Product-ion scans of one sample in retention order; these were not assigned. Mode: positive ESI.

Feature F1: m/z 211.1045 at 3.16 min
MZ,RA
86.079,16.49
98.039,4.02
114.069,5.34
127.056,2.28
138.103,3.54
154.047,3.72
164.113,4.44
183.118,6.18
193.115,2.76
211.105,100.00

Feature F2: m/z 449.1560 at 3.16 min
MZ,RA
123.032,9.70
179.083,90.48
180.087,7.23
207.114,8.73
215.098,100.00
216.097,6.45
221.088,8.25
235.064,72.41
236.070,11.08
403.153,6.26

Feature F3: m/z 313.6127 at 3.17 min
MZ,RA
86.080,19.63
116.048,75.83
160.021,19.31
178.029,92.19
183.117,10.91
206.019,63.23
273.087,100.00
274.090,14.06
301.077,52.73
302.076,15.30

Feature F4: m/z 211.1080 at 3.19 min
MZ,RA
86.081,9.91
98.041,2.64
114.071,2.11
127.069,0.95
138.106,1.98
142.038,1.46
154.045,2.44
155.127,1.23
183.119,5.32
211.109,100.00

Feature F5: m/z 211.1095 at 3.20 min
MZ,RA
86.081,11.66
98.044,5.89
114.073,2.97
138.106,2.62
142.039,1.11
154.049,3.50
155.128,1.11
167.092,1.14
183.120,6.88
211.110,100.00

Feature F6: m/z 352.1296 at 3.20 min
MZ,RA
84.029,2.81
123.035,14.15
137.084,4.92
179.089,54.05
180.093,3.92
194.089,4.92
235.070,100.00
236.072,12.77
307.153,5.52
352.130,46.31

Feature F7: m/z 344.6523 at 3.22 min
MZ,RA
84.029,8.62
86.082,8.87
115.068,8.48
153.079,24.02
193.145,18.02
221.130,33.42
227.067,36.16
244.093,15.15
249.121,100.00
250.126,25.59

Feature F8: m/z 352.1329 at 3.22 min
MZ,RA
123.034,21.14
130.047,7.56
179.089,80.86
180.094,9.57
207.081,7.25
235.070,100.00
236.067,13.27
260.076,8.64
307.148,10.03
352.136,48.61

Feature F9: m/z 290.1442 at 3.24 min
MZ,RA
148.064,9.28
168.027,7.59
176.055,6.51
204.045,6.61
208.114,4.98
247.096,8.11
248.103,48.44
249.108,5.89
251.113,4.33
290.144,100.00

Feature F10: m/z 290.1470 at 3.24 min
MZ,RA
116.053,2.96
168.030,5.90
176.058,2.94
204.047,4.74
205.056,5.82
247.098,9.11
248.106,32.23
249.109,3.81
288.123,2.81
290.146,100.00

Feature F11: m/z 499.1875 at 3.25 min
MZ,RA
116.054,31.10
120.062,23.86
136.053,24.40
180.080,59.23
184.047,29.49
229.120,37.52
244.100,54.98
286.138,25.20
315.121,31.91
343.120,100.00

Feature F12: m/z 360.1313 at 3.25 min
MZ,RA
86.084,31.57
156.056,35.45
167.048,24.10
255.115,24.93
258.115,36.57
270.113,100.00
282.107,53.76
300.118,75.88
314.127,34.91
360.133,78.96

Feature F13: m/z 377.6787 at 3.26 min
MZ,RA
86.084,29.57
130.036,25.34
147.057,41.14
174.105,100.00
188.118,61.43
242.136,27.05
244.096,71.00
261.122,32.40
287.174,90.14
315.163,85.64

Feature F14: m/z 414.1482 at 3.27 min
MZ,RA
112.047,13.31
130.050,16.97
169.053,24.30
188.046,21.02
215.052,16.87
299.093,22.28
368.150,17.16
386.158,41.46
387.161,13.01
414.148,100.00

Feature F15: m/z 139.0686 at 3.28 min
MZ,RA
96.060,4.21
108.053,3.67
109.062,2.92
112.080,2.48
121.036,3.24
121.062,16.20
121.082,2.59
122.043,4.53
122.060,6.05
139.069,100.00

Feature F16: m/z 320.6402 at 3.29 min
MZ,RA
86.086,21.44
116.056,100.00
119.048,21.96
147.040,19.73
174.049,20.92
192.055,61.23
220.046,56.79
287.116,93.12
288.119,32.08
315.108,46.66

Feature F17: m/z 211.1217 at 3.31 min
MZ,RA
86.087,10.57
98.050,4.43
114.079,7.17
115.080,2.28
138.112,4.68
142.987,1.89
154.056,4.64
171.098,1.98
183.132,2.58
211.123,100.00

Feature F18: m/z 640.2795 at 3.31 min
MZ,RA
183.130,31.13
192.055,66.99
211.122,55.37
220.049,46.63
287.120,100.00
288.123,25.22
315.113,57.96
326.174,80.76
360.156,28.78
412.154,59.47

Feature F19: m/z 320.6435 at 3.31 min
MZ,RA
116.057,80.62
117.059,12.24
146.054,11.54
174.047,18.53
192.055,63.82
220.050,13.46
287.121,100.00
288.123,15.21
315.108,56.10
316.118,16.78

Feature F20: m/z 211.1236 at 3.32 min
MZ,RA
86.088,13.73
98.049,2.65
114.079,2.98
138.115,2.65
154.059,2.96
155.070,1.39
169.058,10.15
183.133,3.27
193.058,8.17
211.124,100.00

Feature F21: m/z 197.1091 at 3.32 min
MZ,RA
98.049,8.38
100.065,3.08
124.098,2.68
141.051,3.49
141.125,7.04
149.091,2.88
154.060,10.19
169.116,14.34
178.118,2.61
197.109,100.00

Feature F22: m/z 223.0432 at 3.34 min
MZ,RA
91.047,10.81
118.059,12.16
150.036,15.32
176.112,16.66
180.116,15.77
190.985,17.11
204.088,12.61
207.019,44.14
208.994,48.66
223.045,100.00

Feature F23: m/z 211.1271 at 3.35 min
MZ,RA
86.088,17.42
98.051,1.85
99.053,2.48
114.082,2.65
138.116,2.01
154.061,5.40
169.060,5.62
183.132,4.11
193.061,5.21
211.127,100.00

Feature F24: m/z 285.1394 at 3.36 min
MZ,RA
146.073,3.59
161.097,7.78
189.088,5.52
207.098,2.87
223.107,4.42
225.123,11.54
239.138,13.54
267.129,15.61
268.135,2.71
285.140,100.00

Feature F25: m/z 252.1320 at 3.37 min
MZ,RA
123.082,73.54
124.086,4.43
125.052,3.70
125.091,3.45
130.054,100.00
131.062,15.88
136.067,3.82
198.096,3.82
245.049,3.57
252.130,73.54

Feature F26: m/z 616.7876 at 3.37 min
MZ,RA
86.091,27.61
180.090,69.19
199.094,38.40
223.153,29.83
229.138,78.08
244.115,43.80
251.161,40.94
279.149,100.00
307.141,52.69
344.153,73.63

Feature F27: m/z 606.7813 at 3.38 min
MZ,RA
120.072,14.54
136.066,60.40
155.072,15.26
183.137,13.82
217.121,15.12
230.099,100.00
337.204,23.36
344.161,23.94
365.196,18.32
583.287,16.66

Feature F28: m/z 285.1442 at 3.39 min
MZ,RA
146.075,3.14
161.098,8.00
189.093,3.17
207.101,2.78
225.127,7.32
239.141,10.41
240.143,2.08
267.134,14.10
268.137,2.71
285.144,100.00

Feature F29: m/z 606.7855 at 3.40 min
MZ,RA
136.068,67.19
154.114,25.78
182.107,15.65
217.119,13.89
227.091,16.06
230.101,100.00
344.163,39.11
365.196,25.83
583.291,17.29
594.294,15.34

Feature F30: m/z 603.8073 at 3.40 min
MZ,RA
136.069,27.71
154.113,38.21
155.072,35.45
217.123,31.42
227.090,21.97
230.102,100.00
344.162,51.81
365.199,28.12
583.288,20.39
594.294,17.52

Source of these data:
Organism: Klebsiella oxytoca
Instrument: maXis 4G
Medium: tryptic soy broth
Extract: solid-phase extraction, methanol eluate
Material: culture supernatant
Study: AMG Bloom Attack
MassIVE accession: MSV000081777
